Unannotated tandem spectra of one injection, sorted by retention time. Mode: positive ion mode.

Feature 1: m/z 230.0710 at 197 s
mz	RA
105.0352	1.00
106.0073	0.07
106.0381	0.23
144.0219	0.03
145.0193	0.10
149.0386	0.10
149.0604	0.23
150.0641	0.31
160.9935	0.36
161.9929	0.06
178.9996	0.12
179.9993	0.07
181.0395	0.09
195.1388	0.06
197.0103	0.60
202.0587	0.07
207.0532	0.12
211.0716	0.07
211.1630	0.04
212.0431	0.12
212.0932	0.12
213.1042	0.12
214.9764	0.15
215.0211	0.48
216.0227	0.09
217.8827	0.03
225.0410	0.04
226.0694	0.04

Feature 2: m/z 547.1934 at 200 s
mz	RA
233.0783	0.21
234.0767	0.03
337.1048	1.00
338.1103	0.18
339.0921	0.03

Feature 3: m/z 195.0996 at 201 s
mz	RA
133.1055	0.13
149.0573	0.18
162.0702	0.16
178.1120	0.12
195.0980	1.00

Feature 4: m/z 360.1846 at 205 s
mz	RA
105.0395	0.09
109.0704	0.12
122.1008	0.04
123.0853	0.07
127.0787	0.08
149.0604	0.11
163.0767	1.00
164.0813	0.35
165.0793	0.08
167.0863	0.14
179.1072	0.09
191.1131	0.13
197.0420	0.11
225.1355	0.07
226.1771	0.13
227.1254	0.10
231.1209	0.09
235.0191	0.09
235.1256	0.09
280.0717	0.05
287.0384	0.07
289.1617	0.07
291.1911	0.08
309.2042	0.14
325.1991	0.07
326.2318	0.07
327.1931	0.10
331.2203	0.09
334.2025	0.09
340.1793	0.12
341.1946	0.09
342.1636	0.13
343.1479	0.12
343.1832	0.10
344.1423	0.07
358.2022	0.09

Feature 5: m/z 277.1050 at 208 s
mz	RA
105.0329	0.06
127.9717	0.08
173.1367	0.06
179.0085	0.09
179.0827	0.08
181.1783	0.06
225.0422	0.08
241.1241	0.07
242.9772	0.06
243.1529	0.02
250.1518	0.08
258.0238	0.07
259.0815	0.16
259.2154	0.07
277.1036	1.00

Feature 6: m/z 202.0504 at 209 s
mz	RA
139.1102	0.74
155.0329	1.00
161.0344	0.51
178.9786	0.46

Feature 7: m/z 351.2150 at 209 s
mz	RA
99.8554	0.06
107.0109	0.17
127.0617	0.08
133.0788	0.25
139.1228	0.26
149.0595	0.15
150.0634	0.15
151.0910	0.21
178.1143	0.09
183.1063	0.22
192.1178	0.13
211.1093	0.20
235.0907	0.17
248.0665	0.16
251.1702	0.15
267.0569	0.16
269.1482	0.18
281.1512	0.13
285.0281	0.12
327.9994	0.12
332.1766	0.14
333.1838	0.13
335.1854	0.14
349.1171	0.17
349.1634	0.48
349.1978	0.67
351.2194	1.00

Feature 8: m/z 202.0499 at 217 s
mz	RA
87.0273	0.88
109.1022	0.93
139.1156	0.91
162.9870	0.76
185.1007	0.81
186.0381	1.00

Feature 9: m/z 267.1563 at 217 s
mz	RA
126.0266	0.07
159.1189	0.11
167.1224	0.10
181.1630	0.09
183.0857	0.18
185.1133	0.14
193.0077	0.05
201.0791	0.14
203.1219	0.03
223.1895	0.14
231.1318	0.11
242.9939	0.13
249.1260	0.12
249.1442	0.11
267.1531	1.00

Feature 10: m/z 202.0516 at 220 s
mz	RA
94.9367	0.07
161.0150	0.08
163.0294	0.20
173.0273	0.17
178.9903	0.18
202.0525	1.00

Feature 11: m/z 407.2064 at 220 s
mz	RA
121.0652	0.11
147.0848	0.12
149.0521	0.11
154.0736	0.10
168.0583	0.09
187.0495	0.18
208.1598	0.16
233.1118	0.08
237.1028	0.14
237.1632	0.09
249.1114	0.08
251.1313	0.42
252.1449	0.13
255.9861	0.13
258.1130	0.12
275.1105	0.10
281.1563	0.11
283.0739	0.15
285.1018	0.12
285.1299	0.11
300.1663	0.11
301.0985	0.09
302.0634	0.10
331.0997	0.09
353.1601	0.16
362.2316	0.13
372.1519	0.09
372.2190	0.08
373.2263	0.12
383.0464	0.08
387.1797	0.08
388.2304	0.09
391.2127	0.09
405.0247	0.10
405.1671	0.17
407.2023	1.00

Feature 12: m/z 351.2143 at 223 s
mz	RA
97.0668	0.03
99.0413	0.04
107.0134	0.04
123.0405	0.05
129.0962	0.04
153.0874	0.05
163.0614	0.05
163.1315	0.05
177.1288	0.04
181.1179	0.05
195.1019	0.04
199.1526	0.03
200.1300	0.04
205.0695	0.03
207.1138	0.03
209.1302	0.07
223.0671	0.03
230.1593	0.04
233.1474	0.03
237.1300	0.02
241.1689	0.03
241.9418	0.04
247.0982	0.05
247.1652	0.03
269.1820	0.05
273.1261	0.04
299.0608	0.04
317.1531	0.03
327.0068	0.03
332.1873	0.03
333.2018	0.07
335.1489	0.02
335.1754	0.04
349.1501	0.08
349.2036	0.11
351.2096	1.00

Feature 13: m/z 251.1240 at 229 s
mz	RA
136.9027	0.21
154.0225	0.63
205.1209	0.49
235.0202	0.62
235.1610	1.00
236.0484	0.64
247.0909	0.37
248.1673	0.42

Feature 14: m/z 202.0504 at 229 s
mz	RA
87.0320	0.12
92.0534	0.08
159.0392	0.04
185.0799	0.07
202.0490	1.00

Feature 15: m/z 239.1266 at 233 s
mz	RA
105.0080	0.07
105.0313	0.07
107.0416	0.09
109.1045	0.20
111.0824	0.13
137.1299	0.08
149.1328	0.08
161.0226	0.02
163.0439	0.06
163.0664	0.13
163.0813	0.10
164.0762	0.08
177.0441	0.06
215.0287	0.05
221.1565	0.09
239.1240	1.00

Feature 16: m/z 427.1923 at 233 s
mz	RA
102.0561	0.16
109.0906	0.20
115.0786	0.17
133.0880	0.17
137.0811	0.22
143.1065	0.20
175.1425	0.16
183.0648	0.15
191.1045	0.19
198.0942	0.10
213.0783	0.18
215.0248	0.16
217.1186	0.13
223.0581	0.15
223.1079	0.15
238.1826	0.14
245.1062	0.14
255.0900	0.10
291.0874	0.18
294.1532	0.11
310.1966	0.17
313.1385	0.21
313.2041	0.15
327.1414	0.15
328.2076	0.12
335.2019	0.15
342.9986	0.12
351.2158	0.13
383.2364	0.12
393.2079	0.13
393.2318	0.15
409.1011	0.11
412.2953	0.11
425.1859	0.24
425.2379	0.34
427.1922	1.00

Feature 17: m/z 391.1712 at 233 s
mz	RA
95.0488	0.06
110.9874	0.04
125.0909	0.03
139.0733	0.03
149.0207	0.03
163.0677	0.04
179.1792	0.03
199.1392	0.04
203.1245	0.07
205.0953	0.04
217.1466	0.08
222.1208	0.03
231.1112	0.03
232.1347	0.03
233.1123	0.05
244.0902	0.03
245.1349	0.03
249.1401	0.03
255.2182	0.05
297.0568	0.04
304.1830	0.03
319.2010	0.03
327.1947	0.03
331.2364	0.05
335.1690	0.03
337.1643	0.04
337.2860	0.05
347.2099	0.03
353.1523	0.03
354.1958	0.03
373.2098	0.06
374.0822	0.03
374.2296	0.04
389.1379	0.06
389.1783	0.07
391.1771	1.00

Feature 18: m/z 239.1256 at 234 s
mz	RA
95.0864	0.29
117.0859	0.35
133.0802	0.17
134.9172	0.08
139.1143	0.26
163.0739	1.00
193.1167	0.24
223.1371	0.09
224.1219	0.06
224.1989	0.09

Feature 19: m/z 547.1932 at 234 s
mz	RA
232.1375	0.02
233.0754	0.17
236.1325	0.03
268.3295	0.03
293.2053	0.02
307.1486	0.03
321.2022	0.02
335.1904	0.04
337.1035	1.00
337.2166	0.02
338.1093	0.24
339.0865	0.02

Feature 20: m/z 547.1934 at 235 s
mz	RA
233.0793	0.15
234.0915	0.03
335.1572	0.03
336.9861	0.02
337.1056	1.00
338.1076	0.20
339.1140	0.05
433.2271	0.02

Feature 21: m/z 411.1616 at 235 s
mz	RA
101.0703	0.14
107.0751	0.15
161.0934	0.14
169.0782	0.11
169.1302	0.13
171.1170	0.21
179.0584	0.23
193.1155	0.13
213.0520	0.13
217.1314	0.15
221.1131	0.16
223.1687	0.19
225.0921	0.10
228.1494	0.10
228.1889	0.10
243.0661	0.24
247.2194	0.14
265.1236	0.12
270.0865	0.11
275.0836	0.12
287.1275	0.11
293.1939	0.11
298.2070	0.09
323.2136	0.12
340.1431	0.10
350.2214	0.09
351.0801	0.15
376.2472	0.13
392.0867	0.11
393.1865	0.09
393.2149	0.09
395.2511	0.10
409.2256	0.32
409.2656	0.09
409.3004	0.15
411.1606	1.00

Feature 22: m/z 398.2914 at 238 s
mz	RA
98.1000	0.11
105.0362	0.25
105.0603	0.11
143.0909	0.10
145.0466	0.09
149.0624	0.87
163.1161	0.12
173.0885	0.09
173.1181	0.10
184.1241	0.09
189.0484	0.16
189.0786	0.18
193.0704	0.17
193.0941	0.30
198.1459	0.09
205.1259	0.10
208.1386	0.08
212.1648	0.08
213.1646	0.15
223.1344	0.09
231.0895	0.13
233.1084	0.18
251.1694	0.09
257.1089	0.10
284.1885	0.22
285.1574	0.09
293.0961	0.28
343.2712	0.11
347.1068	0.08
351.1354	0.09
380.2798	0.20
382.2808	0.12
396.2110	0.15
396.2603	0.12
396.2861	0.12
398.2869	1.00

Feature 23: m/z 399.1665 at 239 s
mz	RA
105.0347	0.75
149.0585	1.00
157.0178	0.28
172.1319	0.41
173.1189	0.49
178.1309	0.46
193.0701	0.27
196.1294	0.28
205.1045	0.38
212.1569	0.37
219.0598	0.26
224.0932	0.33
226.1593	0.35
227.1131	0.37
233.0829	0.68
236.1179	0.28
236.1682	0.29
249.1474	0.34
254.0675	0.34
254.1584	0.30
255.1312	0.30
257.1288	0.26
258.2127	0.65
261.1858	0.31
263.2176	0.50
265.1447	0.29
280.1748	0.31
284.1762	0.27
293.0843	0.30
293.1161	0.37
297.1107	0.31
297.1671	0.30
298.1818	0.32
356.0585	0.35
383.2049	0.29
397.2097	0.43

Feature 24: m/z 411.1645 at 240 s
mz	RA
93.0694	0.25
95.0501	0.36
133.1046	0.43
141.0804	0.27
147.0998	0.32
163.0220	0.27
177.0415	0.28
177.1150	0.27
205.1297	0.37
212.9830	0.42
217.1200	0.32
220.1549	0.22
231.1263	0.24
237.0344	0.23
245.0440	0.32
249.1933	0.38
253.1443	0.30
257.0492	0.35
263.3247	0.28
277.1479	0.21
285.0872	0.22
291.1156	0.29
317.2076	0.22
349.2155	0.24
351.1164	0.21
351.1483	0.61
355.2717	0.31
365.1085	0.22
365.1450	0.26
373.1996	0.36
374.2192	0.23
391.2191	0.40
409.1185	0.24
409.1979	0.60
409.2655	0.23
411.1604	1.00

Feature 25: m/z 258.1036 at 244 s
mz	RA
105.0285	0.29
112.0448	0.23
117.0978	0.36
163.0768	0.55
163.9191	0.06
164.0794	0.78
166.0902	0.38
167.0961	0.22
170.1106	0.15
171.1037	0.22
175.1007	0.14
180.0044	0.14
181.1258	0.06
183.1036	0.13
191.0594	0.20
197.0167	0.20
198.0607	0.19
200.1868	0.27
209.0408	0.17
215.0230	1.00
216.0267	0.18
221.1122	0.11
222.1455	0.13
223.1709	0.21
229.0721	0.18
239.0836	0.22
239.1344	0.25
239.1630	0.06
240.1019	0.16
240.1309	0.73
240.1622	0.99
256.1534	0.05

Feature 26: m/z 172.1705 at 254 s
mz	RA
97.0932	0.11
101.0135	0.12
116.0834	0.10
117.1092	0.08
167.0141	0.11
172.1670	1.00

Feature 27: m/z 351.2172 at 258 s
mz	RA
95.0465	0.52
101.0593	0.46
164.1105	0.36
171.0973	0.41
176.9616	0.26
196.1143	0.27
223.1344	0.46
234.0882	0.32
250.0801	0.31
254.0504	0.26
267.1535	0.49
267.2316	0.21
291.1765	0.48
303.1858	0.41
304.1786	0.44
304.2164	0.35
307.1931	0.22
317.2062	0.26
333.1993	0.20
335.1177	0.38
335.1591	0.37
349.1280	0.44
349.1902	0.53
349.2269	1.00
349.2810	0.55

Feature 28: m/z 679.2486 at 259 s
mz	RA
81.0338	0.03
117.0425	0.02
133.0654	0.02
149.0937	0.03
161.0959	0.03
177.1072	0.02
193.1167	0.03
200.0632	0.02
215.0503	0.02
243.0983	0.04
303.1642	0.02
331.1557	0.02
337.0254	0.03
337.1042	0.51
338.1109	0.11
351.2044	0.04
363.1816	0.03
365.0053	0.03
365.1342	1.00
366.0684	0.02
366.1427	0.17
367.1375	0.03
368.1408	0.03
401.2005	0.02
407.1994	0.02
413.0553	0.02
445.2271	0.02
537.3046	0.03
562.3425	0.02
676.3618	0.03

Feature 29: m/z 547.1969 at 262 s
mz	RA
109.0612	0.02
163.0731	0.03
173.1012	0.03
177.1103	0.03
189.0999	0.03
197.1143	0.03
229.1478	0.03
232.0175	0.04
233.0748	0.17
234.0784	0.04
236.0994	0.02
241.0639	0.03
247.9350	0.02
261.1099	0.03
262.1019	0.02
273.1346	0.02
273.2390	0.03
301.1336	0.03
306.9973	0.03
307.1728	0.07
311.2169	0.02
335.1915	0.02
336.9680	0.04
337.1039	1.00
338.0568	0.04
338.1087	0.27
339.0607	0.03
339.1119	0.07
344.1781	0.03
349.2037	0.03
364.9977	0.03
375.2107	0.03
407.0399	0.03
544.2797	0.03
544.3450	0.03
545.2980	0.03

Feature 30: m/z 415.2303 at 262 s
mz	RA
121.0966	0.62
130.1094	0.88
130.1248	0.53
137.0908	0.59
139.0742	0.56
143.1220	0.63
175.1418	0.56
181.1552	0.61
190.1216	0.61
206.1231	0.56
216.1483	0.60
227.1865	0.53
229.1443	0.63
230.2166	0.59
231.2094	0.70
235.1400	0.52
237.0761	0.60
240.1306	0.60
241.0860	0.72
261.0998	1.00
267.0966	0.91
267.1982	0.56
271.0912	0.56
277.1869	0.73
283.1537	0.59
283.2075	0.56
295.1529	0.53
302.1953	0.56
302.2257	0.52
308.1613	0.59
355.1709	0.64
369.2039	0.80
379.2405	0.96
394.2155	0.59
397.2510	0.82
398.1737	0.56

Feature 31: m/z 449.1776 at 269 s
mz	RA
92.0618	0.04
109.0600	0.06
121.1009	0.05
123.0308	0.04
143.0872	0.04
149.0522	0.03
164.1175	0.05
194.0862	0.06
197.0765	0.03
211.1156	0.06
216.1466	0.03
221.1287	0.04
233.0845	0.09
235.0752	0.03
237.1505	0.04
249.0916	0.05
254.0923	0.05
260.1706	0.04
264.1523	0.03
271.2020	0.07
275.0551	0.04
277.1933	0.04
295.1428	0.04
319.1445	0.04
328.1410	0.06
333.0969	0.19
411.2124	0.03
416.2584	0.05
429.2041	0.04
430.3044	0.04
433.2103	0.04
447.2063	0.06
447.2294	0.08
447.2689	0.06
447.2869	0.07
449.1722	1.00

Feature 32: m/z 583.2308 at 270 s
mz	RA
95.0525	0.11
163.0704	0.08
174.0664	0.09
181.1190	0.12
183.0913	0.08
183.1188	0.13
184.0715	0.09
195.0328	0.09
201.1318	0.13
205.1527	0.09
230.0660	0.08
247.0881	0.11
249.1356	0.08
261.1264	0.11
261.1539	0.08
266.1466	0.08
267.0634	0.10
267.1331	0.08
267.1648	0.17
283.1294	0.09
319.1764	0.09
337.1062	0.18
341.1509	0.10
375.1707	0.09
403.1634	0.08
463.1507	0.14
463.1907	0.31
482.8485	0.10
488.2076	0.09
514.3074	0.08
521.2276	0.08
523.1992	0.23
524.2216	0.15
581.2896	0.12
581.3359	0.09
583.2375	1.00

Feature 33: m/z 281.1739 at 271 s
mz	RA
85.1013	0.08
105.0628	0.14
127.0749	0.06
127.1531	0.06
149.0530	0.13
160.1174	0.13
163.0399	0.08
165.1636	0.12
167.1091	0.08
175.1009	0.08
179.0074	0.12
183.0604	0.09
183.1606	0.08
200.0392	0.10
205.0899	0.04
213.0930	0.08
218.1660	0.12
229.1834	0.10
241.1342	0.11
247.1482	0.09
247.1792	0.11
247.2157	0.05
247.2393	0.13
261.1047	0.08
263.1678	0.08
265.1394	0.13
265.2402	0.12
267.0622	0.07
279.0892	0.15
281.1730	1.00

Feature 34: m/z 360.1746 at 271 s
mz	RA
79.0553	0.06
105.0320	0.17
119.0739	0.06
149.0609	0.23
157.0429	0.09
161.0037	0.07
163.0321	0.10
163.0746	1.00
164.0727	0.24
173.1325	0.11
175.0832	0.06
186.0464	0.15
194.0100	0.06
195.1082	0.07
197.1250	0.07
211.1504	0.07
212.1068	0.06
215.1080	0.08
215.1310	0.12
220.1579	0.09
221.0924	0.06
223.1536	0.07
227.1249	0.07
229.0459	0.06
275.1610	0.08
287.2057	0.07
323.2183	0.07
327.2232	0.08
340.2169	0.11
341.1921	0.09
342.2911	0.07
344.1249	0.07
349.1678	0.08
358.1899	0.10
358.2820	0.09
360.1750	0.09

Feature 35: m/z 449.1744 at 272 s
mz	RA
93.0688	0.05
97.0599	0.05
97.1035	0.07
171.1019	0.05
191.0650	0.05
191.1101	0.05
191.1724	0.04
205.0871	0.05
227.1187	0.05
233.0891	0.07
251.1933	0.05
260.1817	0.04
261.1062	0.12
272.0928	0.05
276.1967	0.04
285.1780	0.05
293.2439	0.05
295.0888	0.05
309.1263	0.04
309.2065	0.06
320.2590	0.05
331.2303	0.06
333.0829	0.14
333.1179	0.04
334.1000	0.07
345.0598	0.05
355.2536	0.05
371.1753	0.05
386.2777	0.05
406.2442	0.05
406.9651	0.07
412.1413	0.04
429.2357	0.07
447.1679	0.06
447.2066	0.05
449.1792	1.00

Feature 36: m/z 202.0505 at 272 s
mz	RA
114.0238	0.15
145.0060	0.16
157.0829	0.13
202.0540	1.00

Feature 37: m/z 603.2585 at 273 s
mz	RA
126.0960	0.05
157.0739	0.06
194.9527	0.07
213.0847	0.07
213.1069	0.07
224.1751	0.05
229.1246	0.06
243.0869	0.09
245.1304	0.06
245.1982	0.05
252.1414	0.08
261.1076	0.22
262.1029	0.09
263.1214	0.06
285.1003	0.06
289.2350	0.06
290.0567	0.05
291.1550	0.06
297.1504	0.05
309.0708	0.07
309.9880	0.06
317.0999	0.07
337.1007	0.18
351.2003	0.07
365.0377	0.06
365.1332	1.00
366.1248	0.10
380.2545	0.06
391.2022	0.06
397.1770	0.05
397.2370	0.05
399.1604	0.06
413.1925	0.07
543.2414	0.07
601.2090	0.10
601.3137	0.08

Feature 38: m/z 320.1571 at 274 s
mz	RA
135.0835	0.93
139.0920	0.28
147.0876	0.38
188.1254	0.82
193.0892	0.88
197.1274	0.98
228.1254	1.00
255.1463	0.62
265.0386	0.67
287.0945	0.47
289.2482	0.25
307.1115	0.57
318.2201	0.88

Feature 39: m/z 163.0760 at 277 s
mz	RA
105.0330	0.28
106.0407	0.12
163.0777	1.00

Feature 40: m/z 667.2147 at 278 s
mz	RA
95.0493	0.04
161.0947	0.04
167.1148	0.03
179.1442	0.04
185.1544	0.03
203.1138	0.07
221.1614	0.05
257.0995	0.04
280.1508	0.04
317.6648	0.04
324.1820	0.05
335.1878	0.04
337.0561	0.07
337.1081	0.46
338.1081	0.10
338.1551	0.05
340.1822	0.04
349.1825	0.04
351.1943	0.15
351.2198	0.12
352.2259	0.09
353.0056	0.04
353.1000	1.00
353.2207	0.06
354.0991	0.24
354.2058	0.04
355.0649	0.04
355.1176	0.07
355.2055	0.06
403.2257	0.04
424.2501	0.04
426.9599	0.04
440.2572	0.04
665.2877	0.07
665.3293	0.05
665.4398	0.05

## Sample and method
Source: Homo sapiens
Instrument: maXis
Preparation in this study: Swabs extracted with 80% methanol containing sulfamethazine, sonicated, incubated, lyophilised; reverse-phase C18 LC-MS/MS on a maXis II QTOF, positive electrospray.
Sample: material: skin swab; treatment: decomposition of donor body outdoors; clinical group: deceased; method: reverse phase C18, positive ESI, maXis II; extract: 80% methanol
Dataset: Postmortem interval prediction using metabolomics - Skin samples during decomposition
